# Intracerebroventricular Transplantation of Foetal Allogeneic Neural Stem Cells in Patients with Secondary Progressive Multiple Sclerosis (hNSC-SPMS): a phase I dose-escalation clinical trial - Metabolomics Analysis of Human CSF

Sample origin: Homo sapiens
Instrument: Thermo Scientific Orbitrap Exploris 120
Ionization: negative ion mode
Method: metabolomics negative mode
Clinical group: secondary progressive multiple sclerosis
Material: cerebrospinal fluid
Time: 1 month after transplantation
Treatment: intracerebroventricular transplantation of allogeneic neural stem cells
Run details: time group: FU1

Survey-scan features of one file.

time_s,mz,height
151,537.1141,1.6e5
151,275.0364,1.5e5
151,340.2033,1.3e5
151,171.1027,1.1e5
151,669.2985,1.1e5
151,600.1109,1.0e5
151,614.3583,9.9e4
151,571.1117,7.9e4
151,397.2544,6.5e4
152,597.0811,5.5e5
152,633.0573,3.1e5
152,705.0970,2.3e5
152,699.5780,1.3e5
152,142.0203,9.2e4
152,732.1159,8.7e4
152,352.2065,8.2e4
152,387.2936,6.3e4
152,946.1823,6.3e4
152,669.1203,2.7e5
152,156.9123,1.1e5
152,846.6207,7.8e4
152,618.4848,6.7e4
152,115.0401,9.8e4
152,573.0910,2.6e5
152,595.1018,2.4e5
152,536.3810,2.3e5
152,227.2017,9.6e4
152,597.0991,9.5e4
152,174.8871,9.5e4
152,944.1848,9.0e4
152,284.2676,8.1e4
152,379.2445,7.0e4
153,575.0703,1.1e6
153,347.2439,1.1e6
153,557.0595,8.2e5
153,659.0814,7.6e5
153,567.0883,6.9e5
153,662.0560,5.5e5
153,602.0892,4.1e5
153,716.9961,2.6e5
153,103.0401,1.9e5
153,645.0657,1.5e5
153,718.9946,1.4e5
153,256.2363,1.3e5
153,160.9374,1.2e5
153,403.3248,8.9e4
153,539.0934,8.4e4
153,71.0139,8.3e4
153,902.5215,7.7e4
153,194.9059,7.7e4
153,118.9695,6.5e4
153,213.1860,7.9e5
153,221.1214,3.4e5
153,110.9758,7.5e4
153,575.1746,1.9e5
153,171.1391,8.5e4
154,649.0889,8.4e5
154,510.0598,7.6e5
154,659.0270,4.6e5
154,676.1079,2.0e5
154,388.0965,1.1e5
154,281.2487,9.7e4
154,256.8464,9.5e4
154,487.0341,5.7e5
154,226.0073,3.5e5
154,785.0538,3.0e5
154,227.0045,2.1e5
154,417.3222,2.0e5
154,526.0591,1.4e5
154,119.9329,7.7e4
154,129.0193,1.1e5
154,553.1093,1.0e6
154,671.0450,7.7e5
154,136.8632,6.9e5
154,451.0403,4.5e5
154,377.0036,3.4e5
154,701.5940,3.3e5
154,312.1720,2.9e5
155,725.0867,1.2e6
155,150.0091,1.2e6
155,227.0218,8.4e5
155,285.0652,8.2e5
155,226.0615,7.5e5
155,126.9050,7.0e5
155,359.0473,6.1e5
155,300.0258,5.7e5
155,74.9900,5.6e5
155,433.0665,4.9e5
155,74.9909,4.3e5
155,211.0464,4.2e5
155,275.0543,4.1e5
155,301.0231,3.6e5
155,115.0037,3.2e5
155,236.0964,3.1e5
155,242.0383,3.0e5
155,671.0999,7.9e5
155,91.0211,7.7e5
155,299.0988,7.4e5
155,931.1309,4.6e5
155,805.1044,3.4e5
155,673.0975,3.2e5
155,134.0472,2.0e5
155,147.9589,1.9e5
155,617.4817,2.6e5
155,611.3836,2.4e5
155,593.1224,2.2e5
155,369.1408,2.2e5
155,112.9986,2.2e5
155,277.0514,2.1e5
155,594.3747,2.0e5
155,65.0145,6.0e5
155,896.1848,5.4e5
155,297.2436,4.0e5
155,930.1336,3.1e5
155,687.5787,2.1e5
155,103.0401,2.1e5
156,213.1860,1.1e6
156,543.4814,7.1e5
156,595.1016,3.8e5
156,441.2627,2.9e5
156,932.1311,2.3e5
156,677.1082,2.2e5
156,103.0037,2.1e5
156,588.3411,2.0e5
156,585.5284,1.5e5
156,677.5495,1.7e5
156,375.0246,1.7e5
156,536.3811,2.2e5
156,721.1468,1.9e5
156,180.0336,1.6e5
156,366.2219,1.5e5
156,534.3545,1.2e5
156,367.2153,1.2e5
156,306.2010,1.2e5
156,391.2889,1.1e5
156,646.1316,1.1e5
156,526.2026,8.6e4
156,953.1770,8.4e4
156,461.3487,7.6e4
157,161.0456,2.2e5
157,169.8339,1.1e5
157,709.0554,1.1e5
157,535.4026,1.0e5
157,275.0364,8.6e4
157,445.0848,1.3e6
157,513.0877,7.0e5
157,537.1320,4.4e5
157,519.1036,3.6e5
157,477.1111,3.4e5
157,387.0609,3.1e5
157,351.2028,2.4e5
157,669.1746,1.5e5
157,357.0502,1.3e5
157,729.1777,8.9e4
157,307.1944,8.1e4
157,321.0627,7.0e4
157,655.4216,3.1e5
157,425.0709,2.4e5
157,659.0271,2.0e5
157,540.1065,2.0e5
157,112.9550,1.0e5
157,669.1208,6.8e4
157,647.1098,1.2e6
157,357.0138,5.1e5
157,592.0828,4.2e5
157,298.0463,4.1e5
157,674.1285,3.8e5
157,600.1095,3.5e5
157,315.0578,2.9e5
157,507.0853,2.0e5
157,785.0533,1.6e5
157,806.1062,1.4e5
157,318.9800,1.1e5
157,160.9374,1.0e5
157,787.0514,9.5e4
157,946.1827,7.4e4
157,569.4971,7.2e4
158,372.0647,1.1e6
158,616.1048,7.5e5
158,373.0627,6.9e5
158,389.0766,6.6e5
158,581.1040,1.9e5
158,671.0448,1.7e5
158,277.2173,1.6e5
158,298.0509,1.3e5
158,723.1078,1.3e5
158,424.0738,1.0e5
158,655.0502,7.5e4
158,934.1276,7.1e4
158,833.1707,7.0e4
158,553.1090,2.6e5
158,597.0993,1.5e5
158,366.2224,1.2e5
158,127.8974,9.7e4
158,731.0476,8.5e4
158,591.0826,1.2e6
158,590.0862,7.6e5
158,391.0194,7.2e5
158,449.0434,5.4e5
158,803.1066,4.8e5
158,595.1017,4.2e5
158,676.1082,4.1e5
158,377.0038,1.9e5
158,467.1234,1.8e5
158,349.0551,1.3e5
158,654.0860,1.3e5
158,732.0486,1.2e5
158,393.0162,1.1e5
158,535.0984,1.0e5
158,671.2678,3.1e5
158,613.0759,2.5e5
158,681.2965,2.3e5
158,698.2866,1.5e5
159,753.2268,3.1e5
159,793.1419,1.3e5
159,93.0206,1.2e5
159,158.8710,8.3e4
159,806.1590,4.8e5
159,537.1142,1.4e5
159,602.1073,7.8e4
159,110.9758,6.8e4
159,147.9466,6.5e4
159,893.1560,1.0e6
159,861.0748,6.2e5
159,569.4970,2.7e5
159,820.1371,1.3e5
159,126.9359,8.8e4
159,316.0573,6.2e4
159,647.1098,1.0e6
159,674.1282,4.1e5
159,298.0464,3.9e5
159,315.0578,3.7e5
159,657.1382,1.3e5
159,819.1365,1.2e5
159,387.2752,1.1e5
159,611.1332,1.0e5
160,747.1350,1.3e6
160,789.1446,1.0e6
160,537.1322,8.3e5
160,929.1328,3.1e5
160,299.0441,2.9e5
160,351.0522,1.1e5
160,786.1448,1.0e5
160,256.8463,8.7e4
160,426.0708,7.3e4
160,725.0871,1.3e6
160,752.1061,2.9e5
160,597.0810,2.4e5
160,392.3173,1.2e5
160,807.0464,1.1e5
160,657.0481,9.0e4
160,540.1069,7.5e4
160,180.9568,6.6e4
160,513.0878,5.5e5
160,375.2755,5.4e5
160,93.0206,1.5e5
160,403.3248,8.3e4
161,221.1215,4.6e5
161,477.1109,2.4e5
161,463.3278,1.3e5
161,136.8632,4.7e5
161,753.1042,2.5e5
161,791.0343,2.4e5
161,248.5817,1.6e5
161,581.0496,1.5e5
161,112.9993,1.2e5
161,134.0472,1.0e5
161,623.2057,1.3e6
161,239.0776,1.3e6
161,89.0244,8.3e5
161,281.0702,6.7e5
161,659.0270,5.4e5
161,358.1033,5.4e5
161,375.1139,4.0e5
161,143.9915,4.0e5
161,94.9807,2.7e5
161,130.9573,2.7e5
161,87.0088,2.5e5
161,103.0401,2.3e5
161,92.9280,2.3e5
161,365.1640,2.1e5
161,161.9136,2.0e5
161,159.0663,1.9e5
161,101.0244,1.8e5
161,241.2173,1.8e5
161,119.9470,1.6e5
161,171.1027,1.5e5
161,171.1391,1.5e5
161,505.0517,1.4e5
161,156.9123,1.4e5
161,323.1896,1.4e5
161,527.2535,1.3e5
161,221.0669,1.2e5
161,285.0831,1.2e5
161,172.9579,1.1e5
161,156.9909,1.1e5
161,298.1563,1.0e5
161,255.0876,1.0e5
161,612.3857,9.6e4
161,469.2927,9.3e4
161,354.1049,8.5e4
161,114.0197,7.9e4
161,131.0350,7.7e4
161,102.9569,7.7e4
161,279.1636,7.6e4
161,71.0139,7.3e4
161,227.2017,1.0e6
161,731.0665,9.9e5
161,391.3148,8.2e5
161,374.1167,8.1e5
161,349.0728,7.5e5
161,299.0809,5.9e5
161,127.0013,4.9e5
161,521.1371,4.7e5
161,593.1769,4.3e5
161,359.1014,4.3e5
161,660.0268,3.9e5
161,283.2643,3.8e5
161,275.0544,3.5e5
161,99.9257,3.2e5
161,785.0539,3.1e5
161,129.0557,3.0e5
161,317.0370,2.9e5
161,348.0748,2.7e5
161,165.0193,2.6e5
161,368.2656,2.6e5
161,408.9977,2.6e5
161,149.0608,2.5e5
161,128.0353,2.4e5
161,103.0037,2.3e5
161,167.0201,2.1e5
161,163.0401,2.0e5
161,277.0513,2.0e5
161,449.2945,1.9e5
161,749.0763,1.9e5
161,469.2832,1.7e5
161,391.1253,1.7e5
161,441.2630,1.6e5
161,121.0295,1.5e5
161,408.2689,1.5e5
161,655.0682,1.5e5
161,156.0013,1.5e5
161,340.2034,1.5e5
161,277.1844,1.4e5
161,179.0562,1.4e5
161,825.1425,1.4e5
161,240.0772,1.4e5
161,365.0882,1.2e5
161,215.0327,1.2e5
161,89.0421,1.1e5
161,282.0698,1.0e5
161,846.6194,9.8e4
161,446.2416,9.3e4
161,261.9846,9.1e4
161,198.9317,8.7e4
161,222.1248,7.1e4
162,431.0872,5.3e5
162,88.0040,3.1e5
162,326.1878,2.0e5
162,449.0434,1.9e5
162,377.2903,1.7e5
162,157.1234,1.4e5
162,160.9374,1.4e5
162,433.3170,1.4e5
162,159.9425,1.3e5
162,585.5285,1.0e5
162,269.2484,1.0e5
162,173.0455,9.9e4
162,365.2465,9.4e4
162,898.1535,8.7e4
162,367.2697,8.6e4
162,80.0016,7.6e4
162,187.0976,6.6e4
162,857.0930,9.1e5
162,91.0220,6.4e5
162,136.8632,4.8e5
162,587.1065,2.6e5
162,669.1204,1.5e5
162,589.1036,1.4e5
162,433.0841,1.1e5
162,886.1108,1.1e5
162,201.9575,1.0e5
162,647.1097,1.0e5
162,361.2781,8.3e4
162,722.1468,8.0e4
162,585.1272,7.9e4
162,282.9950,7.7e4
162,597.0979,6.4e4
162,300.0257,8.5e5
162,373.0628,6.9e5
162,463.0589,4.2e5
162,298.0465,3.9e5
162,589.0867,1.4e5
162,281.2486,1.2e5
162,359.0473,7.7e4
162,214.8594,6.9e4
162,372.0647,6.8e5
162,389.0765,4.5e5
162,431.0327,2.7e5
162,524.1116,2.3e5
